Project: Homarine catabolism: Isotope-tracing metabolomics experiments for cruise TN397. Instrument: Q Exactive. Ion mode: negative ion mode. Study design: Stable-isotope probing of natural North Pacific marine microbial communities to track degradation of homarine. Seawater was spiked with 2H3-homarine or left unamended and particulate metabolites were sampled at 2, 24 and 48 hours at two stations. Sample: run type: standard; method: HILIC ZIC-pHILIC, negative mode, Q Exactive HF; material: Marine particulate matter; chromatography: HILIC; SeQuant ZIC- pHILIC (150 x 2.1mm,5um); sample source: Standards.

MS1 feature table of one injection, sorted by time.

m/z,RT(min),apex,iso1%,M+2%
123.5518,0.98,4.6e4,-,-
114.9353,1.01,9.6e4,-,-
228.0890,1.02,7.5e4,-,-
187.0983,1.04,4.9e4,-,-
61.0269,1.06,8.4e4,-,-
176.0935,1.07,6.5e4,-,-
336.3278,1.07,4.9e4,-,-
112.9846,1.07,4.8e4,-,-
116.0343,1.09,5.8e4,-,-
224.0942,1.09,4.9e4,-,-
99.0553,1.10,6.6e4,-,-
293.1764,1.10,6.3e4,-,-
171.1384,1.13,5.1e4,-,-
61.0097,1.15,6.0e4,-,-
170.9963,1.15,5.6e4,-,-
135.0384,1.21,5.5e4,-,-
126.0664,1.21,5.0e4,-,-
141.0661,1.21,4.5e4,-,-
192.0887,1.21,4.3e4,-,-
110.0370,1.25,4.6e4,-,-
199.1701,1.25,4.2e4,-,-
545.1022,1.27,1.1e5,-,-
239.1058,1.27,9.8e4,-,-
131.0435,1.27,8.1e4,-,-
132.0195,1.27,7.6e4,-,-
134.0545,1.27,7.3e4,-,-
117.9277,1.27,6.0e4,-,-
191.0571,1.30,9.8e4,-,-
103.0291,1.30,6.5e4,-,-
252.1007,1.30,6.4e4,-,-
205.0729,1.30,6.3e4,-,-
107.0605,1.30,5.8e4,-,-
224.0941,1.30,5.5e4,-,-
217.0844,1.30,4.2e4,-,-
251.1052,1.30,4.1e4,-,-
239.0676,1.31,1.7e5,-,-
61.9982,1.31,1.4e5,-,-
189.0890,1.31,7.4e4,-,-
110.0713,1.31,6.4e4,-,-
290.1403,1.31,5.9e4,-,-
149.0542,1.31,5.5e4,-,-
473.2834,1.31,4.3e4,-,-
164.0572,1.33,5.4e4,-,-
241.0846,1.33,4.5e4,-,-
125.0711,1.36,8.7e4,-,-
137.0541,1.36,5.9e4,-,-
227.1050,1.37,6.4e4,-,-
413.0774,1.39,3.8e5,18,13
263.9394,1.39,1.1e5,-,-
88.0393,1.39,1.0e5,-,-
148.0621,1.40,2.0e5,-,-
190.0730,1.40,1.8e5,-,-
155.0356,1.40,1.2e5,-,-
174.0667,1.40,1.2e5,-,-
265.9374,1.40,1.0e5,-,-
61.0269,1.40,1.0e5,-,-
152.0822,1.40,9.3e4,-,-
176.0573,1.40,8.9e4,-,-
68.0243,1.40,8.2e4,-,-
158.0352,1.40,6.4e4,-,-
97.0509,1.40,5.1e4,-,-
112.0587,1.40,4.6e4,-,-
151.0228,1.42,9.7e4,-,-
83.0433,1.42,6.1e4,-,-
199.1700,1.42,6.0e4,-,-
148.0702,1.42,5.7e4,-,-
119.0605,1.44,2.3e5,-,-
137.0348,1.44,1.7e5,-,-
117.0198,1.44,1.5e5,-,-
210.0593,1.44,1.0e5,-,-
228.0890,1.44,8.7e4,-,-
93.0196,1.44,7.8e4,-,-
126.0300,1.44,7.2e4,-,-
116.0343,1.44,6.8e4,-,-
80.0107,1.44,6.7e4,-,-
293.1765,1.44,6.7e4,-,-
176.0461,1.44,6.7e4,-,-
180.0774,1.44,5.5e4,-,-
174.0860,1.44,4.9e4,-,-
333.1924,1.45,2.2e5,-,-
123.0667,1.45,2.0e5,-,-
84.0444,1.45,1.3e5,-,-
143.0355,1.45,1.1e5,-,-
66.0166,1.45,9.8e4,-,-
119.0435,1.45,7.7e4,-,-
122.0544,1.45,7.1e4,-,-
227.1289,1.45,6.2e4,-,-
187.0814,1.45,6.0e4,-,-
242.1046,1.45,4.8e4,-,-
149.0714,1.45,4.7e4,-,-
61.0017,1.47,2.5e5,-,-
61.0358,1.48,1.3e5,-,-
214.0800,1.48,8.2e4,-,-
215.0741,1.48,8.0e4,-,-
213.0735,1.48,7.3e4,-,-
82.0481,1.48,6.4e4,-,-
85.0032,1.48,4.8e4,-,-
61.0166,1.50,5.7e5,-,-
144.0559,1.50,3.2e5,-,-
213.0892,1.50,1.6e5,-,-
124.0589,1.50,5.9e4,-,-
172.0704,1.50,5.7e4,-,-
215.1048,1.50,5.0e4,-,-
182.0467,1.51,5.3e4,-,-
317.1247,1.53,2.0e5,-,-
171.1384,1.53,8.6e4,-,-
175.0972,1.55,1.6e5,-,-
170.9963,1.56,5.6e4,-,-
321.1461,1.58,8.9e4,-,-
129.0297,1.58,7.3e4,-,-
73.0158,1.59,2.5e5,-,-
115.0754,1.59,1.9e5,-,-
213.0892,1.59,1.8e5,-,-
134.0589,1.59,1.2e5,-,-
114.9353,1.59,9.8e4,-,-
158.0352,1.59,9.5e4,-,-
237.0895,1.59,9.2e4,-,-
96.0444,1.59,8.7e4,-,-
135.0384,1.59,7.6e4,-,-
160.0702,1.59,7.5e4,-,-
221.1548,1.59,7.0e4,-,-
151.0699,1.59,6.2e4,-,-
129.0912,1.59,5.7e4,-,-
185.0463,1.59,5.6e4,-,-
165.0402,1.61,3.6e5,-,-
90.0087,1.62,6.0e5,-,-
158.0465,1.62,2.1e5,-,-
210.0783,1.62,1.8e5,-,-
176.0574,1.62,9.8e4,-,-
108.0323,1.62,9.6e4,-,-
159.0306,1.62,8.6e4,-,-
137.0711,1.62,8.6e4,-,-
178.0812,1.62,7.6e4,-,-
132.0388,1.62,7.4e4,-,-
197.0830,1.62,7.1e4,-,-
161.0815,1.64,4.7e5,-,-
133.0591,1.64,1.6e5,-,-
258.1351,1.64,1.0e5,-,-
143.1069,1.65,2.9e5,-,-
303.1089,1.65,2.2e5,-,-
115.0292,1.65,1.1e5,-,-
172.0704,1.65,6.2e4,-,-
129.0450,1.65,4.7e4,-,-
344.0484,1.67,8.4e4,-,-
200.0575,1.67,7.7e4,-,-
303.0347,1.67,7.4e4,-,-
110.0370,1.67,6.6e4,-,-
141.0296,1.67,5.2e4,-,-
135.0667,1.68,5.5e5,-,-
177.0777,1.68,3.9e5,-,-
202.0732,1.68,2.8e5,-,-
133.0398,1.68,2.8e5,-,-
119.0241,1.68,2.6e5,-,-
216.0890,1.68,2.1e5,-,-
108.0386,1.68,2.0e5,-,-
204.0889,1.68,1.7e5,-,-
166.0617,1.68,1.6e5,-,-
191.0934,1.68,1.4e5,-,-
218.1047,1.68,1.2e5,-,-
61.0266,1.68,1.1e5,-,-
243.1001,1.68,9.9e4,-,-
229.0845,1.68,9.4e4,-,-
180.0774,1.68,9.3e4,-,-
170.0467,1.68,9.1e4,-,-
122.0544,1.68,8.9e4,-,-
123.0303,1.68,8.7e4,-,-
151.0506,1.68,8.6e4,-,-
97.0509,1.68,8.6e4,-,-
192.0888,1.68,8.4e4,-,-
232.0843,1.68,8.3e4,-,-
227.1051,1.68,7.5e4,-,-
176.0460,1.68,6.8e4,-,-
252.1008,1.68,6.2e4,-,-
214.1092,1.68,5.7e4,-,-
112.0142,1.68,5.5e4,-,-
108.0557,1.70,4.2e5,-,-
217.1082,1.70,2.0e5,-,-
94.0400,1.70,2.0e5,-,-
92.0325,1.70,1.7e5,-,-
117.0196,1.70,1.3e5,-,-
93.0276,1.70,9.6e4,-,-
241.0846,1.70,8.1e4,-,-
187.0814,1.70,7.5e4,-,-
157.0863,1.70,5.6e4,-,-
138.0665,1.71,4.8e5,-,-
160.0622,1.71,2.8e5,-,-
84.0192,1.71,2.7e5,-,-
165.0775,1.71,2.1e5,-,-
127.0504,1.71,1.9e5,-,-
112.0396,1.71,1.7e5,-,-
120.0193,1.71,1.7e5,-,-
98.0349,1.71,1.7e5,-,-
164.0823,1.71,1.6e5,-,-
154.0615,1.71,1.5e5,-,-
139.0505,1.71,1.5e5,-,-
179.0570,1.71,1.5e5,-,-
140.0457,1.71,1.4e5,-,-
109.0509,1.71,1.4e5,-,-
187.0734,1.71,1.4e5,-,-
122.0714,1.71,1.3e5,-,-
